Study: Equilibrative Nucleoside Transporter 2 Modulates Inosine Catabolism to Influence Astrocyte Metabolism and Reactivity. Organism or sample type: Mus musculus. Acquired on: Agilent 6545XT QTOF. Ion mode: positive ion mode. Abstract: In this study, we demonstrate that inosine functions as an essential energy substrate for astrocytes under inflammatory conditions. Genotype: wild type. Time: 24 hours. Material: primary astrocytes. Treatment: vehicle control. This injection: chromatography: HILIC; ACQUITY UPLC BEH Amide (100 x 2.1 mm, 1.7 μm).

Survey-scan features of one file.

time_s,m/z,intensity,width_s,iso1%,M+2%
48,654.331,1.2e4,2,24,5
48,695.358,8.1e3,2,28,-
49,589.326,5.8e3,2,26,-
49,637.304,1.6e3,3,29,-
49,434.313,4.6e4,2,16,-
49,491.359,2.1e4,2,23,-
49,531.273,3.2e3,2,30,-
49,463.130,2.7e3,3,29,25
49,371.100,2.7e3,2,33,17
49,548.299,1.9e3,3,30,-
49,223.063,1.8e3,3,-,-
49,297.082,1.4e3,3,-,-
50,393.287,5.3e5,2,20,1
50,376.260,2.5e5,2,16,1
50,398.241,1.4e4,2,24,-
50,473.264,1.2e4,2,24,-
50,437.193,1.6e3,2,-,-
50,415.212,8.4e4,3,17,2
50,119.086,7.4e3,3,8,-
50,135.081,2.6e3,3,-,-
50,281.137,2.0e3,3,-,-
51,432.238,2.8e4,2,16,2
51,368.982,2.7e3,11,-,-
51,370.979,2.6e3,11,-,-
51,721.926,2.2e3,10,-,-
51,723.923,1.6e3,11,-,-
51,487.961,1.6e3,11,-,-
56,135.017,6.5e3,27,-,-
56,98.975,3.6e3,8,-,-
56,215.125,2.0e3,7,-,-
59,192.160,3.7e4,8,-,-
60,283.174,2.5e3,6,12,-
60,157.083,4.1e3,3,-,-
60,261.130,2.9e3,4,10,-
61,224.128,5.9e3,9,11,-
61,215.223,1.6e3,6,-,-
62,118.086,2.9e3,16,-,-
62,298.096,1.7e3,4,15,-
62,473.264,1.5e3,7,-,-
66,181.026,4.6e3,10,-,-
67,283.174,3.0e3,3,-,-
67,239.149,7.0e3,3,10,-
67,195.123,6.1e3,4,9,-
67,217.104,4.1e3,4,9,-
67,133.086,2.1e3,4,-,-
68,314.990,7.5e3,3,-,-
68,89.060,4.1e3,4,-,-
68,83.060,2.2e3,4,-,-
68,130.159,2.1e3,2,-,-
68,173.078,2.1e3,3,-,-
68,257.971,1.9e3,4,-,-
68,187.053,1.9e3,4,-,-
68,312.977,1.4e5,2,8,7
68,344.019,2.2e4,3,10,9
68,298.096,7.4e3,3,12,-
68,136.062,2.4e3,3,-,-
68,366.000,1.6e3,2,-,-
73,137.013,1.7e3,7,-,-
74,157.083,2.0e4,4,5,-
75,199.984,5.2e5,7,6,5
75,174.004,7.5e4,6,5,6
75,253.008,4.0e4,4,7,5
75,142.962,3.6e4,6,5,7
75,116.016,2.6e4,7,-,-
75,84.974,6.3e3,8,-,-
75,121.089,4.6e3,4,-,-
75,74.096,3.4e3,5,-,-
75,77.038,2.2e3,4,-,-
75,107.072,2.1e3,5,-,-
75,102.128,2.0e3,5,-,-
75,97.065,1.7e3,7,-,-
75,88.112,1.6e3,5,-,-
75,231.027,1.4e6,6,9,7
75,122.097,4.2e5,4,6,-
75,156.139,1.5e5,4,6,-
75,116.107,4.8e4,5,5,-
75,136.112,4.0e4,4,7,-
75,116.983,1.3e4,6,-,-
75,150.128,9.9e3,4,10,-
75,386.156,4.9e3,4,21,10
75,108.080,4.4e3,4,-,-
75,164.144,3.7e3,4,13,-
75,114.967,3.2e3,6,-,-
75,268.981,2.3e3,4,-,-
75,154.123,2.1e3,4,-,-
75,162.127,1.9e3,5,-,-
75,148.112,1.8e3,4,-,-
75,120.081,1.6e3,6,-,-
76,192.160,6.2e4,5,6,1
76,142.122,4.1e4,4,7,-
76,58.065,1.9e4,5,-,-
76,123.081,2.4e3,7,-,-
76,152.107,2.3e3,4,-,-
76,180.175,2.1e3,4,-,-
76,106.066,1.9e3,4,-,-
76,372.140,1.9e3,3,-,-
76,81.070,1.8e3,5,-,-
76,70.029,1.7e3,4,-,-
76,98.096,3.4e3,6,-,-
76,198.149,2.8e3,3,-,-
76,100.076,2.3e3,5,-,-
76,170.117,1.9e3,4,-,-
76,79.054,1.6e3,4,-,-
76,102.091,1.6e3,4,-,-
76,101.071,1.4e3,4,-,-
77,138.091,5.1e4,2,6,-
77,119.086,2.6e3,2,-,-
77,96.068,2.1e3,2,-,-
77,178.158,1.8e3,5,-,-
77,239.149,1.5e5,2,5,1
77,195.123,1.1e5,2,5,-
77,283.175,6.4e4,2,7,-
77,217.104,3.6e4,2,6,-
77,388.254,3.3e4,2,11,-
77,344.228,3.3e4,3,12,-
77,229.010,3.1e4,4,6,5
77,432.280,2.4e4,2,13,-
77,257.971,2.4e4,2,7,-
77,133.086,2.2e4,2,-,-
77,187.053,1.8e4,2,7,-
77,261.130,1.8e4,2,-,-
77,368.014,1.7e4,2,-,-
77,327.201,1.7e4,2,11,-
77,300.201,1.5e4,2,11,-
77,476.306,1.5e4,2,-,-
77,83.060,1.5e4,2,3,-
77,111.091,1.3e4,2,6,-
77,286.997,1.2e4,2,-,-
77,520.332,1.1e4,1,18,-
77,202.180,9.2e3,2,11,-
77,227.176,8.4e3,2,-,-
77,459.119,8.0e3,2,-,-
77,367.132,7.8e3,1,-,-
77,177.112,7.5e3,2,-,-
77,97.076,7.4e3,3,-,-
77,564.358,6.8e3,1,20,-
77,316.986,6.7e3,2,-,-
77,461.133,5.5e3,2,17,-
77,305.157,5.0e3,2,-,-
77,312.047,4.8e3,2,-,-
77,400.377,4.2e3,1,-,-
77,213.032,4.0e3,2,-,-
77,371.227,3.8e3,1,-,-
77,608.384,3.6e3,1,-,-
77,371.326,2.9e3,2,-,-
77,139.123,2.7e3,3,-,-
77,240.232,2.6e3,2,-,-
77,297.101,2.5e3,2,-,-
77,285.290,2.4e3,2,-,-
77,652.409,2.4e3,1,-,-
77,329.316,2.4e3,2,-,-
77,212.119,2.3e3,1,-,-
77,461.042,2.3e3,2,19,-
77,247.020,2.2e3,2,-,-
77,560.326,2.0e3,1,-,-
77,244.264,2.0e3,2,-,-
77,289.012,1.9e3,2,-,-
77,271.274,1.9e3,2,-,-
77,709.444,1.8e3,2,59,-
77,687.431,1.8e3,2,65,-
77,196.169,1.7e3,2,-,-
77,731.457,1.7e3,2,63,-
77,648.378,1.7e3,1,-,-
77,775.482,1.6e3,2,62,-
77,665.418,1.6e3,2,32,-
77,228.116,1.6e3,2,-,-
77,604.352,1.5e3,2,-,-
77,516.300,1.5e3,2,-,-
77,253.165,1.5e3,2,-,-
77,753.470,1.4e3,2,81,-
77,797.495,1.4e3,2,73,-
77,226.929,1.4e3,2,-,-
77,256.175,1.4e3,2,-,-
78,312.978,1.4e6,2,13,-
78,344.020,5.3e5,2,12,-
78,366.002,1.3e5,2,8,-
78,346.032,8.4e4,2,8,6
78,125.071,5.8e4,2,6,-
78,89.060,4.3e4,2,3,4
78,123.055,3.6e4,2,5,-
78,402.072,2.0e4,2,13,-
78,157.097,1.9e4,2,-,-
78,315.977,1.2e4,2,-,-
78,151.096,1.0e4,3,-,-
78,315.993,9.2e3,2,-,-
78,381.974,6.4e3,2,13,19
78,343.295,6.4e3,2,-,-
78,301.285,4.6e3,2,-,-
78,108.044,4.2e3,2,15,-
78,80.050,4.0e3,2,-,-
78,59.060,4.0e3,2,-,-
78,82.065,3.8e3,2,-,-
78,147.988,3.0e3,2,-,-
78,171.149,2.7e3,3,-,-
78,115.056,2.5e3,2,-,-
78,143.082,2.3e3,2,-,-
78,131.028,2.0e3,2,-,-
78,99.055,1.9e3,3,-,-
78,159.082,1.9e3,2,-,-
78,400.343,1.7e3,2,-,-
78,502.292,1.7e3,2,-,-
78,140.071,1.6e3,2,-,-
78,283.949,1.5e3,2,-,-
78,298.098,3.0e5,2,9,2
78,136.062,5.9e4,2,4,-
78,173.078,1.1e4,3,5,-
78,119.035,1.9e3,2,-,-
79,130.159,7.5e3,3,10,-
79,82.053,3.1e3,5,-,-
79,259.951,2.6e3,2,-,-
79,111.055,1.3e4,5,-,-
79,110.071,1.9e3,14,-,-
80,282.191,2.4e3,3,-,-
80,253.202,1.5e3,6,-,-
81,201.102,1.9e3,37,-,-
82,175.053,2.3e3,4,-,-
82,174.076,2.1e3,6,-,-
83,226.180,1.7e4,3,15,-
83,266.172,8.4e3,3,11,-
83,244.190,2.2e3,3,16,-
83,198.185,1.7e3,3,-,-
85,181.109,5.6e3,7,11,-
86,386.084,2.9e4,5,11,5
88,346.034,4.2e3,6,12,15
88,167.093,9.5e4,6,5,-
88,139.097,4.1e3,8,9,-
88,122.071,1.7e3,4,-,-
89,81.045,5.3e3,8,-,-
89,368.016,1.8e3,6,18,-
89,314.992,6.2e3,6,13,13
89,283.949,1.5e3,6,-,-
90,134.082,6.1e3,8,8,-
91,284.994,1.9e3,7,-,-
92,122.081,1.8e3,7,-,-
92,132.012,2.9e4,7,4,3
92,200.094,1.6e3,7,-,-
93,150.112,2.3e3,10,-,-
93,104.071,1.5e3,21,-,-
95,150.055,2.4e3,12,-,-
96,82.065,1.6e3,11,-,-
97,143.081,1.1e4,9,-,-
98,144.927,2.0e3,34,-,-
99,125.071,8.9e3,9,8,-
99,126.055,1.6e3,10,-,-
99,108.044,1.6e3,10,-,-
101,119.035,1.6e4,8,6,-
101,109.051,2.7e3,9,-,-
101,136.063,5.9e5,9,4,-
101,92.024,1.8e3,9,-,-
101,94.040,1.4e3,10,-,-
102,128.953,3.4e3,33,-,-
105,106.066,3.2e3,12,-,-
106,138.066,2.1e3,37,-,-
106,116.107,9.6e3,13,9,-
106,448.011,2.1e3,9,22,19
107,268.104,1.5e4,11,10,-
107,99.081,4.9e3,13,-,-
107,58.065,4.1e3,13,-,-
107,150.112,2.4e3,7,-,-
108,112.051,5.0e3,11,-,-
109,152.070,1.3e4,12,-,-
109,114.067,2.4e5,10,3,-
109,89.108,5.3e3,21,-,-
110,226.082,2.7e3,10,-,-
110,127.123,3.7e3,23,9,-
110,159.028,3.2e3,5,-,-
110,141.138,3.2e3,23,10,-
110,228.226,1.9e3,26,-,-
111,215.223,3.4e4,5,7,-
111,203.223,1.5e4,4,9,-
111,129.139,1.3e4,5,-,-
111,112.112,4.0e3,6,10,-
111,84.081,1.9e4,24,6,-
111,158.165,1.5e4,20,10,-
111,146.165,1.4e4,6,7,-
111,121.040,7.6e3,10,8,-
111,72.081,4.5e3,24,-,-
111,98.096,3.5e3,27,9,-
111,115.123,1.8e3,23,-,-
112,86.096,1.5e3,37,-,-
112,227.223,1.8e4,25,-,-
112,103.086,1.5e3,8,-,-
113,224.128,3.6e3,38,-,-
113,86.060,1.6e3,39,-,-
113,127.073,3.2e3,4,-,-
113,118.086,2.8e3,38,-,-
114,137.046,1.1e5,5,3,-
114,185.165,7.3e3,4,11,-
114,246.170,2.2e3,5,13,-
114,154.042,2.3e4,2,6,25
114,119.073,2.4e3,3,-,-
114,201.087,2.1e3,4,-,-
114,149.024,1.7e3,3,-,-
114,141.011,1.5e3,2,-,-
115,200.047,4.2e4,2,6,20
115,446.052,1.4e3,4,-,-
124,141.067,1.7e3,14,-,-
125,177.043,5.8e3,13,-,-
125,105.090,2.7e3,12,-,-
125,52.087,1.7e3,13,-,-
125,179.040,6.1e3,13,-,-
125,88.064,3.7e3,11,-,-
125,285.046,3.2e3,13,-,-
125,287.044,1.9e3,14,-,-
125,340.047,1.9e3,14,-,-
125,232.043,1.8e3,12,-,-
126,338.049,2.4e3,14,-,-
126,283.050,1.8e3,14,-,-
126,150.022,1.4e3,3,-,-
128,181.999,1.9e3,5,-,-
128,183.996,1.9e3,5,-,-
128,149.024,1.7e3,10,-,-
128,136.062,1.5e3,17,-,-
132,186.022,2.2e4,4,6,3
132,172.006,7.0e3,5,7,5
132,137.045,5.4e3,14,9,-
132,185.038,4.0e3,5,-,-
132,199.054,2.9e3,5,-,-
132,140.016,1.6e3,5,-,-
132,223.068,1.6e3,5,-,-
132,217.064,1.5e5,4,5,2
132,273.175,7.3e4,6,9,2
132,203.049,6.7e4,5,6,3
132,100.022,1.9e4,5,5,5
132,201.087,1.4e4,5,8,-
132,114.037,1.3e4,5,5,3
132,146.027,1.2e4,5,4,4
132,230.132,1.1e4,7,9,4
132,99.055,6.5e3,5,9,-
132,185.074,6.0e3,7,11,-
132,160.042,3.0e3,5,-,-
132,103.054,2.8e3,6,-,-
132,58.995,2.5e3,5,-,-
132,144.065,1.6e3,5,-,-
132,105.001,1.5e3,5,-,-
132,98.060,1.5e3,6,-,-
132,155.081,1.5e3,6,-,-
133,120.081,2.5e4,6,6,-
133,225.030,6.9e3,5,8,-
133,187.090,1.7e3,9,-,-
133,126.001,1.5e3,5,-,-
134,166.086,3.0e3,7,-,-
134,232.154,2.2e3,10,-,-
135,187.071,3.3e3,6,-,-
135,334.052,2.4e4,4,9,6
135,152.057,1.1e4,10,-,-
135,188.070,7.2e3,7,11,-
136,356.034,3.0e3,4,13,-
136,159.091,2.8e3,7,18,-
137,271.085,4.7e3,5,12,-
137,110.071,2.0e3,8,-,-
137,201.101,1.7e3,17,-,-
138,182.055,3.7e3,4,10,-
138,357.133,1.5e3,10,-,-
140,138.091,4.5e3,46,-,-
141,282.052,3.2e3,4,-,-
142,260.070,1.3e4,4,9,-
142,116.107,5.2e3,43,-,-
142,284.067,3.1e4,4,7,3
142,262.086,3.0e4,4,7,3
142,214.017,1.8e4,4,7,3
142,130.050,1.1e4,4,6,-
142,245.060,1.0e4,4,-,-
142,231.043,1.0e4,4,7,-
142,112.051,6.7e3,10,-,-
142,84.045,6.6e3,4,-,-
142,116.016,6.1e3,4,-,-
142,147.077,3.0e3,4,-,-
142,117.066,2.6e3,4,-,-
142,300.041,2.5e3,4,-,-
142,133.043,2.4e3,4,-,-
143,244.075,2.3e4,4,-,-
143,227.048,6.5e3,4,11,-
144,386.083,1.7e3,10,-,-
144,139.097,2.8e3,8,-,-
144,242.099,1.6e3,3,-,-
145,220.118,3.3e3,4,14,-
145,81.045,1.6e3,8,-,-
146,500.137,3.7e3,3,23,9
146,97.076,2.3e3,44,-,-
146,98.975,1.5e3,27,-,-
146,128.953,2.3e3,9,-,-
146,150.077,1.7e3,6,-,-
147,282.119,2.1e3,5,15,-
148,189.033,3.1e3,3,-,-
148,193.119,2.5e3,8,-,-
148,134.081,1.6e3,7,-,-
148,335.106,3.4e3,3,15,-
149,122.081,4.1e4,6,5,-
149,129.139,1.3e4,16,8,-
149,104.071,9.2e3,7,5,10
149,112.112,4.6e3,16,-,-
149,98.096,6.0e3,28,-,-
149,187.071,5.5e3,3,10,-
150,86.096,4.0e4,9,5,-
150,84.081,3.4e4,19,5,-
150,127.123,5.6e3,20,10,-
150,132.102,5.4e3,9,9,-
150,129.011,2.3e3,4,-,-
150,216.042,1.2e5,4,5,21
